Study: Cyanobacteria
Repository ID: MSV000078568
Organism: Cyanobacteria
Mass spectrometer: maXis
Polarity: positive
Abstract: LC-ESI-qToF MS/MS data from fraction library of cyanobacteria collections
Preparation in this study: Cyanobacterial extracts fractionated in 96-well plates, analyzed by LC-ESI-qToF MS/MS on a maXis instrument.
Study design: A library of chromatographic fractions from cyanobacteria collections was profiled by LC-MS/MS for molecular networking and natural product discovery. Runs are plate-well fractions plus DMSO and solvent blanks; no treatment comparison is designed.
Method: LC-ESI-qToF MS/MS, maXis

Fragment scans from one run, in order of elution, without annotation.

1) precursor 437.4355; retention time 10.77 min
188.983 86
214.249 55
220.098 70
231.087 59
233.985 62
270.328 62
300.956 62
315.163 62
368.951 59
371.290 100
372.161 63
374.906 56
383.207 68
419.085 55
434.220 61
435.217 86
435.261 58
435.340 55

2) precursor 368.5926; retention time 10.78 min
117.053 55
138.095 64
139.107 55
149.152 54
166.984 52
199.084 79
237.112 69
252.875 100
279.239 64
283.266 57
300.967 94
307.264 66
308.263 64
325.325 55
329.116 64
329.234 57
366.376 66

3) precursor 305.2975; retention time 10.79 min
135.077 30
167.010 33
171.079 28
212.232 34
236.995 28
268.189 29
287.066 28
303.190 100
305.299 56

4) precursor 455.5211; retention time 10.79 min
107.963 49
113.100 68
175.015 61
205.088 48
216.919 50
249.917 52
293.101 56
315.165 58
320.862 50
323.358 45
373.179 67
385.174 48
402.022 44
412.255 48
436.491 56
453.072 55
453.212 80
453.287 100

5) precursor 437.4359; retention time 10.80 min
150.023 47
184.888 64
211.075 50
213.960 50
263.121 49
300.962 49
301.975 62
371.049 46
371.164 73
371.295 59
372.172 56
389.303 56
395.301 47
406.213 50
421.353 49
421.455 45
435.224 100
435.323 65

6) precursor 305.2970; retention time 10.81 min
158.959 24
185.114 24
196.967 23
198.010 36
216.904 30
236.989 27
287.120 22
289.170 26
303.121 28
303.191 100

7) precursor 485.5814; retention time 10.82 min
108.081 9
164.069 13
197.065 10
200.952 9
239.071 9
265.962 9
298.164 10
343.264 11
415.360 9
441.298 100
442.301 77
443.311 18
444.301 9
444.370 16
482.301 10
482.531 10
482.821 10
483.539 10

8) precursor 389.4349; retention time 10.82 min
107.968 43
149.023 46
234.089 51
252.873 73
259.125 42
263.150 49
293.919 37
320.863 34
332.219 40
337.290 38
359.214 41
374.239 100
376.233 47
386.337 44
387.213 70
387.284 38

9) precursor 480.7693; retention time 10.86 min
171.045 5
172.119 5
193.080 5
205.074 4
225.061 5
240.262 6
266.073 4
275.158 4
315.154 4
342.266 5
348.797 4
375.192 5
411.726 4
441.229 4
441.297 100
442.301 33
443.318 5
464.513 4

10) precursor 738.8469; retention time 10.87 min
94.993 8
150.127 100
151.132 11
158.964 22
191.183 9
226.956 14
230.934 9
253.066 8
261.140 8
265.963 8
277.178 9
279.199 9
333.246 8
362.919 8
430.918 18
693.882 9
735.545 8
736.534 17

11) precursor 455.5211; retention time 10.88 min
128.146 53
156.137 46
173.083 88
189.018 51
252.247 45
315.153 60
320.880 58
323.128 44
329.169 82
389.145 44
410.227 52
438.008 45
446.931 45
452.301 74
452.821 55
453.254 100
453.291 80
453.797 67

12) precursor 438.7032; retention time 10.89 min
214.249 79
232.982 55
243.207 39
243.284 49
270.322 48
287.942 43
300.977 62
301.094 43
315.157 93
352.066 43
371.173 100
373.171 47
373.226 56
379.911 45
414.835 49
420.250 42
436.211 47
436.342 48
